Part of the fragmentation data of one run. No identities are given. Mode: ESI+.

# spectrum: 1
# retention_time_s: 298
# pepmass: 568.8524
MZ	I
102.0678	0.202
110.0706	0.322
117.0861	0.119
120.0830	0.358
124.0821	0.339
129.1010	0.368
130.0701	0.134
133.0837	1.000
144.0793	0.236
146.0916	0.127
155.0950	0.239
166.0864	0.173
168.1128	0.130
177.1122	0.507
183.1471	0.176
209.0868	0.127
215.1411	0.124
226.1547	0.169
235.1152	0.252
246.1124	0.142
286.0989	0.130
334.1513	0.136
393.2272	0.186
395.1650	0.188
426.2455	0.220
435.2314	0.120
464.7950	0.122
479.7801	0.127

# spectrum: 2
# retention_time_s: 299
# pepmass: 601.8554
MZ	I
102.0685	0.094
110.0696	0.091
120.0806	0.100
122.0590	0.101
124.0800	0.106
129.1013	0.189
131.0709	0.075
133.0852	0.822
134.0876	0.090
144.0762	0.671
146.0924	0.114
155.0971	0.094
166.0885	0.392
175.0960	0.089
177.1098	1.000
178.1143	0.158
188.1016	0.341
210.1149	0.185
221.1363	0.286
223.1469	0.075
235.1185	0.081
265.1655	0.221
283.1765	0.078
309.1913	0.107
331.1785	0.092
419.2230	0.078
551.3042	0.091
569.3088	0.083

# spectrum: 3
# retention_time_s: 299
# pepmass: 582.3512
MZ	I
102.0671	0.382
110.0701	0.098
115.0730	0.078
124.0793	0.179
129.1002	0.096
131.0690	0.068
133.0847	1.000
134.0893	0.061
135.1007	0.045
141.0993	0.097
144.0734	0.041
146.0921	0.336
155.0975	0.470
168.1056	0.103
169.1039	0.046
171.1184	0.041
175.0967	0.089
177.1109	0.562
178.1132	0.101
179.1285	0.050
199.1244	0.047
201.1247	0.049
221.1375	0.111
222.1433	0.042
283.1745	0.060
453.7536	0.042
458.6658	0.042
465.1165	0.043

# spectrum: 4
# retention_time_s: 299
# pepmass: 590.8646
MZ	I
102.0658	0.198
111.0724	0.048
124.0811	0.111
129.1035	0.045
131.0685	0.052
133.0847	1.000
134.0890	0.104
144.0756	0.313
146.0920	0.212
155.0981	0.204
159.1001	0.036
166.0886	0.138
168.1052	0.043
175.0956	0.063
177.1110	0.587
178.1135	0.105
188.1012	0.046
199.1236	0.084
221.1378	0.116
239.1472	0.041
243.1466	0.035
265.1659	0.051
283.1719	0.051
309.1886	0.074
324.1501	0.033
353.2155	0.033
435.2255	0.039
569.3171	0.037

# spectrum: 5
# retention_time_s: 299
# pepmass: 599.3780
MZ	I
102.0663	0.123
115.0767	0.058
124.0798	0.210
129.1028	0.072
131.0688	0.071
133.0854	1.000
134.0878	0.098
144.0755	0.519
146.0928	0.084
155.0974	0.229
166.0897	0.421
168.1056	0.070
175.0920	0.077
177.1111	0.738
188.1014	0.232
201.1196	0.056
210.1158	0.148
221.1372	0.320
222.1391	0.057
226.1169	0.052
232.1265	0.059
243.1453	0.056
265.1602	0.165
309.1884	0.059
391.1944	0.062
441.2705	0.053
567.3002	0.053
595.3260	0.067

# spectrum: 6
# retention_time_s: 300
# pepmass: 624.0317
MZ	I
331.9528	0.015
351.9593	0.012
393.9693	0.024
413.9746	0.024
415.9717	0.018
455.9874	0.025
475.9921	0.026
477.9876	0.043
540.0048	0.109
541.0077	0.016
558.0159	0.040
622.0291	1.000
624.0322	0.020

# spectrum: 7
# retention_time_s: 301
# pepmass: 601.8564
MZ	I
102.0676	0.113
129.0999	0.167
130.0827	0.092
131.0686	0.155
133.0846	1.000
134.0867	0.110
144.0758	0.513
145.0820	0.114
146.0939	0.112
155.0981	0.096
166.0885	0.604
177.1112	0.559
187.1039	0.091
188.1034	0.212
199.1225	0.166
210.1162	0.134
213.0873	0.108
221.1361	0.140
229.1175	0.108
231.0906	0.089
265.1654	0.115
276.1547	0.106
287.1392	0.099
349.1727	0.095
437.2291	0.112
481.2617	0.088
525.2910	0.114
567.2982	0.091

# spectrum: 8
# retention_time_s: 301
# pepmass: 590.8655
MZ	I
102.0668	0.140
110.0711	0.109
120.0793	0.116
125.0818	0.148
129.1017	0.157
133.0841	1.000
134.0851	0.133
136.0760	0.104
144.0782	0.280
155.0974	0.115
166.0844	0.283
177.1113	0.511
178.1155	0.120
183.0759	0.162
187.1134	0.137
188.1052	0.139
199.1235	0.099
217.0979	0.135
221.1362	0.171
227.1021	0.102
270.1049	0.105
287.1388	0.100
341.1495	0.101
391.1959	0.121
436.2115	0.115
479.2487	0.116
481.2494	0.141
523.2565	0.101

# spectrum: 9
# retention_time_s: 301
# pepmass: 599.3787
MZ	I
110.0708	0.213
117.0898	0.162
124.0861	0.120
129.1009	0.148
133.0858	1.000
144.0764	0.433
166.0882	0.357
177.1118	0.640
183.1136	0.215
183.1511	0.123
199.1281	0.204
201.1207	0.232
210.1124	0.111
213.0825	0.122
218.0978	0.111
221.1366	0.244
245.0766	0.114
257.0968	0.116
265.1619	0.125
277.1181	0.122
283.1866	0.120
287.1441	0.194
317.0863	0.120
448.2784	0.125
489.1471	0.113
513.2695	0.116
535.2051	0.131
581.2806	0.120

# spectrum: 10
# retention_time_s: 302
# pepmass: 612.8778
MZ	I
102.0663	0.206
111.0730	0.056
117.0908	0.062
124.0792	0.204
129.0986	0.072
131.0689	0.056
133.0845	1.000
134.0877	0.049
144.0744	0.563
146.0930	0.207
155.0981	0.277
159.0948	0.056
166.0895	0.198
168.1045	0.071
175.0941	0.092
177.1103	0.920
178.1167	0.114
185.0914	0.059
188.1035	0.103
199.1246	0.085
210.1165	0.049
219.1227	0.049
221.1371	0.278
222.1416	0.052
244.1517	0.057
265.1655	0.066
435.2128	0.075
437.2370	0.093

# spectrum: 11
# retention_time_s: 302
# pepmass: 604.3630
MZ	I
102.0662	0.509
111.0715	0.041
113.0578	0.035
115.0745	0.031
117.0893	0.082
124.0796	0.230
129.1008	0.089
131.0688	0.066
133.0847	1.000
134.0874	0.048
142.0890	0.039
145.9308	0.026
146.0932	0.155
155.0988	0.163
159.0979	0.041
161.1180	0.028
164.1015	0.042
175.0944	0.084
177.1113	0.441
178.1124	0.047
199.1232	0.046
219.1221	0.046
221.1387	0.057
239.1481	0.035
257.1924	0.030
265.1678	0.059
352.6856	0.027
376.7112	0.027

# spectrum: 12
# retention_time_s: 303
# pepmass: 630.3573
MZ	I
115.0851	0.046
132.1017	0.064
133.0858	0.068
174.0561	0.070
177.1105	0.049
182.0553	0.062
201.1217	0.068
204.0734	0.082
226.1537	0.079
245.1839	0.046
255.0926	0.095
320.1823	0.060
329.1947	0.054
334.1768	0.057
391.2260	0.050
429.1797	0.052
450.7484	0.060
494.3036	0.092
517.2715	0.059
574.3251	0.046
608.3379	0.049
626.3480	0.139
626.8471	1.000
627.3494	0.699
627.8506	0.396
628.3492	0.140
628.8530	0.078
630.3598	0.330

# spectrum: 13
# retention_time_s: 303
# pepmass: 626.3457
MZ	I
131.0690	0.027
133.0851	0.134
144.0758	0.101
166.0887	0.061
177.1107	0.091
178.1150	0.013
188.1025	0.022
199.0926	0.013
210.1139	0.018
221.1390	0.057
289.9452	0.014
331.1693	0.013
375.1946	0.012
478.9906	0.015
507.2711	0.012
523.2657	0.012
541.0106	0.018
542.0121	0.014
559.0184	0.012
573.8094	0.014
595.3205	0.012
622.0245	0.013
623.0311	0.239
623.3355	0.048
623.8389	0.030
624.0308	0.107
624.3397	0.013
626.3473	1.000

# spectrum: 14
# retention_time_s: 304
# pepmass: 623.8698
MZ	I
133.0848	0.018
177.1114	0.011
331.9525	0.013
351.9601	0.011
393.9694	0.023
413.9747	0.013
415.9719	0.019
455.9860	0.021
475.9930	0.027
477.9885	0.043
540.0057	0.103
541.0078	0.012
558.0156	0.037
622.0291	1.000

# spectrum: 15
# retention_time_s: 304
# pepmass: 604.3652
MZ	I
102.0664	0.240
110.0749	0.052
111.0703	0.088
115.0709	0.064
119.0386	0.067
124.0799	0.330
129.1015	0.109
131.0791	0.050
133.0852	1.000
134.0879	0.066
139.0733	0.052
143.1182	0.082
146.0925	0.142
155.0988	0.189
159.0986	0.079
164.1035	0.091
175.0963	0.067
177.1100	0.342
199.1040	0.052
200.1492	0.055
201.1171	0.066
215.1401	0.057
221.1344	0.095
225.1030	0.066
226.1546	0.059
249.1591	0.052
347.1603	0.050
459.7606	0.055

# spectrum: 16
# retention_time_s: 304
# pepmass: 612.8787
MZ	I
102.0667	0.403
110.0707	0.184
111.0722	0.094
113.0609	0.101
123.0714	0.107
124.0800	0.252
129.1001	0.222
133.0847	1.000
136.0763	0.134
142.9019	0.094
144.0740	0.431
146.0914	0.204
166.0892	0.223
168.1051	0.096
175.0957	0.191
177.1104	0.950
178.1154	0.162
200.1328	0.090
221.1359	0.151
226.1537	0.116
229.1102	0.088
232.1239	0.130
243.1177	0.143
265.1622	0.094
323.1359	0.106
331.1689	0.185
498.2632	0.103
539.8044	0.103

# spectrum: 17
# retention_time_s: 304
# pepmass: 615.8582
MZ	I
110.0690	0.129
115.0772	0.115
120.0781	0.203
124.0843	0.151
129.0986	0.350
131.8264	0.130
133.0851	1.000
134.0895	0.143
144.0774	0.524
146.0920	0.201
154.0540	0.122
166.0877	0.648
175.0963	0.159
177.1114	0.755
183.1124	0.127
221.1389	0.399
226.1513	0.163
227.0993	0.149
229.1199	0.121
283.1669	0.159
289.1673	0.126
305.1556	0.151
351.9507	0.160
356.2260	0.157
393.2104	0.132
416.0768	0.124
419.2307	0.143
477.9923	0.133

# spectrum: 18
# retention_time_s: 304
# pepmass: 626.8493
MZ	I
110.0698	0.124
124.0798	0.097
129.1002	0.263
133.0844	0.636
138.0886	0.106
144.0745	0.147
155.0977	0.152
166.0896	0.153
177.1117	0.250
188.1004	0.089
201.1241	0.115
213.0892	0.097
221.1389	0.084
291.9401	0.091
309.9488	0.080
394.9794	0.083
413.9913	0.077
477.9923	0.117
540.0118	0.079
542.0053	0.134
560.0091	0.083
622.0229	0.126
623.0294	0.334
624.0325	0.831
624.3607	0.088
624.8412	0.092
625.0311	0.145
626.8468	1.000

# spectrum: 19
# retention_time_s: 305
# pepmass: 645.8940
MZ	I
102.0683	0.082
111.0747	0.067
122.0633	0.076
124.0828	0.071
129.1043	0.077
131.0735	0.131
133.0882	1.000
134.0902	0.069
144.0788	0.508
146.0974	0.064
155.1000	0.189
166.0931	0.420
168.1076	0.084
175.0978	0.138
177.1145	0.837
178.1196	0.137
188.1062	0.336
199.1257	0.065
210.1219	0.115
221.1408	0.415
232.1301	0.073
265.1692	0.130
287.1502	0.076
309.1969	0.085
393.2134	0.062
523.2818	0.062
569.3265	0.063
644.0286	0.072

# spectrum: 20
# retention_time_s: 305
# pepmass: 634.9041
MZ	I
102.0691	0.184
110.0712	0.038
111.0745	0.040
117.0901	0.033
124.0823	0.160
129.1050	0.051
131.0703	0.046
133.0878	1.000
134.0894	0.059
144.0799	0.193
146.0974	0.062
155.1013	0.200
166.0915	0.159
168.1074	0.075
175.0986	0.044
177.1144	0.646
178.1156	0.075
188.1043	0.062
199.1264	0.088
210.1205	0.038
221.1418	0.229
222.1455	0.036
265.1676	0.045
309.1924	0.068
327.2031	0.042
331.1826	0.034
525.2963	0.044
567.3078	0.038

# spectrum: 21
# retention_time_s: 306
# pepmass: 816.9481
MZ	I
129.1033	0.269
171.1154	0.198
200.1414	0.181
201.1281	0.566
202.1348	0.152
211.1072	0.199
226.1264	0.181
228.1074	0.162
228.1377	0.214
229.1223	1.000
230.0780	0.197
230.1224	0.160
270.1442	0.166
297.1635	0.139
298.1891	0.168
329.1521	0.261
334.1768	0.142
344.2105	0.146
435.2803	0.382
534.4297	0.150
535.3446	0.139
557.2673	0.156
569.8032	0.139
620.8505	0.145
621.3813	0.195
622.3794	0.175
677.8572	0.182
703.4013	0.146

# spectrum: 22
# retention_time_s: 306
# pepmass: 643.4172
MZ	I
102.0675	0.133
110.0731	0.040
117.0900	0.048
124.0820	0.085
129.1029	0.047
131.0702	0.079
133.0877	1.000
134.0917	0.043
144.0791	0.438
145.0817	0.042
146.0948	0.091
155.1006	0.138
166.0919	0.366
175.0995	0.050
177.1150	0.649
178.1160	0.043
188.1068	0.222
199.1003	0.040
199.1293	0.103
210.1191	0.133
221.1406	0.241
243.1528	0.076
265.1679	0.040
276.1614	0.043
283.1816	0.065
309.1965	0.076
349.1841	0.052
375.2039	0.039

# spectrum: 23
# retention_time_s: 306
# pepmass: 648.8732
MZ	I
120.0836	0.017
129.1038	0.028
133.0871	0.152
144.0788	0.167
166.0916	0.085
175.0986	0.018
177.1140	0.163
178.1192	0.032
188.1058	0.059
210.1196	0.023
221.1403	0.070
232.1313	0.022
265.1670	0.018
283.1791	0.019
287.1530	0.017
309.1951	0.017
331.1801	0.024
347.1682	0.018
375.2093	0.023
419.2310	0.020
435.2288	0.019
479.2551	0.019
611.3344	0.021
645.3702	0.035
645.8658	0.045
646.8650	0.018
648.8744	1.000

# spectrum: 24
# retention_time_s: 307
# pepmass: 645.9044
MZ	I
102.0723	0.072
117.0934	0.075
122.0672	0.098
129.1069	0.115
131.0818	0.084
133.0894	1.000
134.0946	0.081
144.0813	0.509
146.0975	0.071
155.1047	0.136
166.0956	0.372
169.1013	0.067
177.1168	0.566
178.1244	0.096
188.1088	0.264
199.1286	0.110
201.0752	0.068
210.1255	0.101
221.1450	0.371
222.1461	0.072
262.1306	0.081
283.1821	0.079
435.2320	0.078
567.3079	0.073
613.3525	0.079
644.0350	0.101

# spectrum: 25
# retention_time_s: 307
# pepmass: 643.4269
MZ	I
102.0549	0.104
102.0712	0.205
120.0845	0.103
124.0808	0.230
129.1056	0.227
133.0891	1.000
134.0895	0.100
144.0810	0.342
146.1021	0.117
155.1045	0.365
161.1209	0.094
166.0945	0.502
175.1049	0.133
177.1173	0.652
178.1173	0.094
188.1071	0.427
201.0781	0.102
203.1297	0.112
213.0947	0.098
219.1288	0.141
221.1461	0.279
223.1215	0.094
265.1753	0.097
481.2791	0.169
523.2936	0.104
562.0375	0.093
602.0458	0.202
613.3685	0.091

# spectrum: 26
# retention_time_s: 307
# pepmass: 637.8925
MZ	I
89.0653	0.139
110.0717	0.164
124.0854	0.381
129.1078	0.288
131.0764	0.206
133.0882	1.000
144.0821	0.571
155.0969	0.201
159.0950	0.250
166.0941	0.316
177.1165	0.963
178.1168	0.173
187.1513	0.192
188.1070	0.152
190.1284	0.157
200.1490	0.185
201.1280	0.139
221.1445	0.258
229.1235	0.178
263.1069	0.155
266.1584	0.182
308.1832	0.189
407.2585	0.185
419.2353	0.208
422.4527	0.159
555.3353	0.162
602.0430	0.155
613.2946	0.148

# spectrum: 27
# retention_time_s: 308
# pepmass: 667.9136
MZ	I
102.0687	0.126
117.0926	0.047
124.0836	0.065
131.0744	0.054
133.0890	1.000
134.0915	0.137
144.0790	0.492
146.0995	0.052
155.1024	0.160
166.0931	0.441
175.0990	0.057
177.1163	0.757
178.1206	0.060
188.1074	0.260
210.1187	0.190
221.1429	0.299
232.1344	0.066
243.1264	0.059
254.1446	0.072
265.1703	0.131
287.1524	0.068
309.1967	0.060
347.1787	0.057
463.2584	0.049
479.2526	0.048
551.3130	0.051
622.0424	0.337

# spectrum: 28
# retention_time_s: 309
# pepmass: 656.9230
MZ	I
102.0694	0.183
113.0622	0.036
117.0937	0.040
120.0830	0.034
124.0835	0.174
131.0727	0.076
133.0886	1.000
134.0923	0.071
144.0799	0.348
146.0970	0.119
155.1023	0.186
157.0892	0.044
166.0945	0.169
168.1100	0.070
175.1006	0.095
177.1163	0.689
178.1206	0.058
188.1068	0.107
199.1304	0.066
210.1221	0.072
219.1262	0.036
221.1438	0.275
222.1497	0.042
232.1315	0.039
243.1565	0.050
265.1702	0.061
309.1968	0.068
507.2875	0.046

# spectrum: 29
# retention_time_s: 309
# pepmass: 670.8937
MZ	I
129.1046	0.016
131.0697	0.022
133.0886	0.170
134.0911	0.017
144.0791	0.161
166.0930	0.130
175.0967	0.016
177.1148	0.130
178.1211	0.048
188.1073	0.071
210.1215	0.031
221.1419	0.034
232.1337	0.017
239.1536	0.019
265.1700	0.020
375.2021	0.023
391.2025	0.020
463.2629	0.016
481.2841	0.019
622.0417	0.020
655.3610	0.022
657.3882	0.019
667.3927	0.025
667.8890	0.043
670.8924	1.000

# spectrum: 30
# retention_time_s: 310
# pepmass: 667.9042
MZ	I
102.0679	0.179
110.0721	0.077
117.0922	0.060
124.0814	0.068
129.1034	0.173
131.0687	0.108
133.0868	0.947
144.0777	0.385
146.0946	0.067
155.1015	0.064
166.0914	0.394
177.1138	0.577
178.1133	0.063
188.1049	0.223
199.1219	0.077
210.1208	0.077
221.1390	0.126
226.1562	0.116
229.1186	0.060
232.1345	0.095
283.1783	0.066
463.2477	0.079
525.2903	0.062
540.0128	0.088
613.3398	0.064
622.0356	1.000
623.0389	0.190

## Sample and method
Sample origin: Homo sapiens
Acquired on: maXis
Material: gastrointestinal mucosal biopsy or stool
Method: aqueous extract, maXis
Dataset: Human dataset
Tags: Human, Gastrointestinal tract
Repository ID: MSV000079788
